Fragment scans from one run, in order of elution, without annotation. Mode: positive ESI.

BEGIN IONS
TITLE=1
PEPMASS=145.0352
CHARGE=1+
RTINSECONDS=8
84.960 15
97.008 6
121.966 13
122.019 100
END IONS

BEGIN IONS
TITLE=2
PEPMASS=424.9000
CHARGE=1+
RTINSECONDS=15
90.977 100
220.935 54
288.921 24
END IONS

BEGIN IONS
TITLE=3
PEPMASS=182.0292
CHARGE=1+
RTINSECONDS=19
80.945 5
116.966 18
130.982 21
144.998 6
159.013 100
END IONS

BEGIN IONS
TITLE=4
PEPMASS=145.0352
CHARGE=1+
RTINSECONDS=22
72.937 6
84.960 16
97.008 9
113.964 7
116.966 12
121.966 10
122.019 100
130.982 41
END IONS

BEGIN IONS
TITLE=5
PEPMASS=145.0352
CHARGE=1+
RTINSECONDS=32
84.960 16
97.008 8
121.966 12
122.019 100
END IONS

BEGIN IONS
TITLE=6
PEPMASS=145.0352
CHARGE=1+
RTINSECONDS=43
84.960 13
97.008 9
121.966 11
122.019 100
END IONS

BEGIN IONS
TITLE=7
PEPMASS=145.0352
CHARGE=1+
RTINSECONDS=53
84.960 14
97.008 8
121.966 13
122.019 100
END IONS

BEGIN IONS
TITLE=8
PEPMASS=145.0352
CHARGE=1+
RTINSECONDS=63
84.960 13
97.007 9
121.966 13
122.019 100
END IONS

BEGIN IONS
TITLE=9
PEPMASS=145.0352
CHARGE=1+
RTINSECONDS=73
84.960 17
97.008 8
121.966 11
122.019 100
END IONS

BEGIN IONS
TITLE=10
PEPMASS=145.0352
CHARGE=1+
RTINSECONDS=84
84.960 14
97.008 9
121.966 12
122.019 100
END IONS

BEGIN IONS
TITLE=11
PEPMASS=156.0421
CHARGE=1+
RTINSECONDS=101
62.023 3
70.906 3
72.937 29
74.097 18
83.930 3
90.947 7
97.028 7
113.964 38
114.965 3
115.964 15
130.063 14
131.974 17
133.975 4
156.042 100
END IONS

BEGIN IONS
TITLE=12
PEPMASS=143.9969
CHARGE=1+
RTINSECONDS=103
84.960 100
97.008 9
102.970 19
120.024 18
120.981 6
121.966 8
122.019 67
END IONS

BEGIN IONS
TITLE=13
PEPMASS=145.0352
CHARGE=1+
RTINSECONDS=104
84.960 11
97.008 9
121.966 12
122.019 100
END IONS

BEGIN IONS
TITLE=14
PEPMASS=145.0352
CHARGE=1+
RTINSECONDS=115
84.960 15
97.008 8
121.966 14
122.019 100
END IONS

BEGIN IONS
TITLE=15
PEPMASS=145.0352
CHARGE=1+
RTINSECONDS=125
84.960 11
97.008 8
121.966 17
122.019 100
END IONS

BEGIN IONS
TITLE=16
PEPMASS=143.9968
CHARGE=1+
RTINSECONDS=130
78.997 4
84.960 100
97.008 15
102.970 18
120.024 34
120.981 8
121.966 17
122.019 80
END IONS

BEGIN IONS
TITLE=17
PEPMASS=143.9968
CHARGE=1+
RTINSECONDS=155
84.960 98
97.008 14
102.970 18
120.023 40
120.981 5
121.966 25
122.019 100
END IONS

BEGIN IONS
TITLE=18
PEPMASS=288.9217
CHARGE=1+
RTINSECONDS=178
63.884 5
90.977 100
108.044 10
109.048 9
110.943 5
157.015 12
158.007 10
165.895 6
220.935 22
END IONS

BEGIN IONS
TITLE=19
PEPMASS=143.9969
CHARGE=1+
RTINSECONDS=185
78.997 6
84.960 79
97.008 15
102.970 15
120.024 38
121.966 25
122.019 100
END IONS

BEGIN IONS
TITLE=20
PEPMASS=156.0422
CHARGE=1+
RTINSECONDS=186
56.965 3
72.937 37
73.938 3
74.097 17
74.938 4
90.948 11
113.964 46
114.966 7
115.964 17
130.063 10
131.974 19
132.976 2
133.975 3
156.042 100
END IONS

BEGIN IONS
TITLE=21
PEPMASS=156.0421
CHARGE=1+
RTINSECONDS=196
56.965 3
72.937 35
74.097 20
90.948 16
92.948 2
113.964 52
114.965 8
115.964 15
130.063 13
131.974 25
132.976 4
133.975 3
134.012 2
156.042 100
END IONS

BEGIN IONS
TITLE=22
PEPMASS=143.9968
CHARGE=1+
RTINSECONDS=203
84.960 67
97.008 14
102.970 12
103.956 4
120.024 35
120.981 4
121.966 29
122.019 100
END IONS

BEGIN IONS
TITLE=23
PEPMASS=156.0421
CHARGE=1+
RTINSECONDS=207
56.965 3
58.065 2
72.937 31
74.097 14
90.948 11
97.028 2
113.964 47
114.965 8
115.964 13
130.063 9
131.974 22
132.977 3
133.975 2
156.042 100
END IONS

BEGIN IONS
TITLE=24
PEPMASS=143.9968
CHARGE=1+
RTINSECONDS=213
62.929 4
78.997 5
84.960 67
97.008 15
102.970 12
120.024 32
121.966 31
122.019 100
END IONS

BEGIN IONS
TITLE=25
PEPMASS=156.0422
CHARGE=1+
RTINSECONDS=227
56.965 3
72.937 40
73.938 6
74.097 20
74.938 3
90.948 15
113.964 44
114.966 3
115.964 15
130.063 13
131.974 18
132.976 3
133.975 3
156.042 100
END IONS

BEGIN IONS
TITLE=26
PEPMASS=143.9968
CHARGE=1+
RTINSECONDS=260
62.930 7
79.018 8
84.960 58
88.023 6
97.008 13
102.970 11
103.956 5
120.024 28
121.966 52
122.019 100
END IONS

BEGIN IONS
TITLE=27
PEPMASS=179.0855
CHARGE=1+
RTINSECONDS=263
51.913 1
56.965 16
58.065 1
97.991 8
113.963 1
116.002 11
119.049 6
134.012 10
151.075 1
155.975 2
156.970 2
179.086 100
END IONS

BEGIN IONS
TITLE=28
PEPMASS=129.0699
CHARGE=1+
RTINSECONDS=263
55.935 8
72.937 2
86.006 4
88.953 10
88.968 2
89.963 2
90.121 2
97.008 8
122.020 3
129.070 100
END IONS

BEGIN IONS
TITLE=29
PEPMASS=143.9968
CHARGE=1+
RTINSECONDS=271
62.929 10
84.960 58
97.008 12
102.970 10
120.024 24
121.966 52
122.019 100
END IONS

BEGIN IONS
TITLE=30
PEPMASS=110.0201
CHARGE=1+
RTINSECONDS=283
67.055 7
87.004 100
96.009 8
END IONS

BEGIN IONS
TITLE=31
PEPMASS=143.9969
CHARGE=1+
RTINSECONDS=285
62.930 10
79.018 7
84.960 51
88.023 5
97.008 12
102.970 7
103.956 8
120.024 20
121.966 62
122.019 100
END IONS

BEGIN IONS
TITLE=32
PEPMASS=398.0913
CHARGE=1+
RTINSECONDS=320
258.080 3
276.091 16
298.073 14
316.085 55
317.089 3
328.086 6
334.095 15
346.098 3
360.074 6
370.059 11
398.091 100
END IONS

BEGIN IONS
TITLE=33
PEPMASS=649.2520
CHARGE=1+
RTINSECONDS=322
336.120 94
337.124 100
338.126 23
END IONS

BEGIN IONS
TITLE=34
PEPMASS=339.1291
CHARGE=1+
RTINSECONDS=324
82.945 4
229.202 5
339.129 100
END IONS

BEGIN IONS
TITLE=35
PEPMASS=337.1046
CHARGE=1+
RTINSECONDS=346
57.969 2
63.934 1
80.948 3
123.949 2
304.322 2
337.103 100
END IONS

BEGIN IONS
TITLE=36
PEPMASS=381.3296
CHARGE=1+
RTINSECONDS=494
80.948 6
129.048 15
331.181 7
381.331 100
END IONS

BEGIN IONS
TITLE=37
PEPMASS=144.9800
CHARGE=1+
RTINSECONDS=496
62.929 19
103.955 12
121.966 100
END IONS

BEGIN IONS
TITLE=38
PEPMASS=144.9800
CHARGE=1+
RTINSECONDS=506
62.929 19
103.955 13
121.966 100
END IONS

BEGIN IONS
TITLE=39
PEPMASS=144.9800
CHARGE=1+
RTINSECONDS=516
62.929 21
103.955 14
121.966 100
END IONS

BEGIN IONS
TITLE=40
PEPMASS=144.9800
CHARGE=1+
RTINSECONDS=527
62.929 18
103.956 13
121.966 100
END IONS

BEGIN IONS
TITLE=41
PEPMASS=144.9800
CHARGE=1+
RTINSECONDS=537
62.929 19
103.955 13
121.966 100
144.982 4
END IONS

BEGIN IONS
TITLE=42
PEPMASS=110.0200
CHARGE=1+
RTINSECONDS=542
72.937 5
77.999 10
87.004 100
88.004 6
96.009 15
END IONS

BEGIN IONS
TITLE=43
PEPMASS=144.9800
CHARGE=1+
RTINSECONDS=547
62.929 20
103.955 13
121.966 100
END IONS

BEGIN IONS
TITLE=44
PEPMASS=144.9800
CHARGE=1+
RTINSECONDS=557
62.929 19
103.955 13
121.966 100
END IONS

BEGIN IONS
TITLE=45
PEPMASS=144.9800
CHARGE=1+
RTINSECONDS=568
62.929 18
103.956 12
121.966 100
END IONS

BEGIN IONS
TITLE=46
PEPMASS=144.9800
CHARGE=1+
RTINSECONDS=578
62.929 19
103.955 14
121.966 100
END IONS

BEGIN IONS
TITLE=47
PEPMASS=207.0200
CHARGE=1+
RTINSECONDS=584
115.964 100
133.974 26
184.001 16
END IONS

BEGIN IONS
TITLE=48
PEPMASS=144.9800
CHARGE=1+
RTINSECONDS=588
62.929 22
103.956 13
121.966 100
END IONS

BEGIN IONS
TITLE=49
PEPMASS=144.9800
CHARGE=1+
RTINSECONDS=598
62.929 19
103.955 12
121.966 100
END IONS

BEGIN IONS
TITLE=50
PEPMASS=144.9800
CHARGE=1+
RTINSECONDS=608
62.929 18
103.955 12
121.966 100
END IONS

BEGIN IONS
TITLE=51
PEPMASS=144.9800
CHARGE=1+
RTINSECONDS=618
62.929 22
103.956 11
121.966 100
END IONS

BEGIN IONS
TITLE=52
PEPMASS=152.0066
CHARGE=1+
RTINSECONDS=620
63.007 10
86.873 12
87.977 21
88.004 100
89.002 20
97.010 30
115.964 15
END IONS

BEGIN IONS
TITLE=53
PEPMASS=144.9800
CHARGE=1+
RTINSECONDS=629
62.929 16
103.955 10
121.966 100
END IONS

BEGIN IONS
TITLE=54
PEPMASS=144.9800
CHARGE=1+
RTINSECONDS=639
62.929 18
103.955 12
121.966 100
END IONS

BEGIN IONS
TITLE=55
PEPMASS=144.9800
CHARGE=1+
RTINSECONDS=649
62.929 19
103.955 13
121.966 100
END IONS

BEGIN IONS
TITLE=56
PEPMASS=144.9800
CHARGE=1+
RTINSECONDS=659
62.929 18
103.956 13
121.966 100
END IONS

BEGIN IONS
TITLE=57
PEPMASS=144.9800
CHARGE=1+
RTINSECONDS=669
62.929 18
103.955 13
121.966 100
END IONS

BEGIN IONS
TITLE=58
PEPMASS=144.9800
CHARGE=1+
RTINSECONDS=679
62.929 18
103.955 12
121.966 100
144.982 4
END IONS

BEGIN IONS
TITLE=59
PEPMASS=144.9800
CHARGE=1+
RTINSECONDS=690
62.929 18
103.955 11
121.966 100
END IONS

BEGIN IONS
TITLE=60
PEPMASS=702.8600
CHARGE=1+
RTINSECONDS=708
90.977 53
158.964 63
226.952 100
294.938 6
362.924 11
END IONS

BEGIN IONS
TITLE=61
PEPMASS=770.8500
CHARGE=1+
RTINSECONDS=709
90.977 54
158.964 60
226.952 100
362.925 15
END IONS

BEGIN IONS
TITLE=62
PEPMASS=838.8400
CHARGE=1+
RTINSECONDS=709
90.977 41
158.964 49
226.951 100
362.927 12
END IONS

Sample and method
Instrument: Q Exactive
Material: standard mix
Run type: standard
Method: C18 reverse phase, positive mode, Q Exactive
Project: CMI - SEED - Cecum Metabolomics
Tags: rat, cecum, SEED, CMI
MassIVE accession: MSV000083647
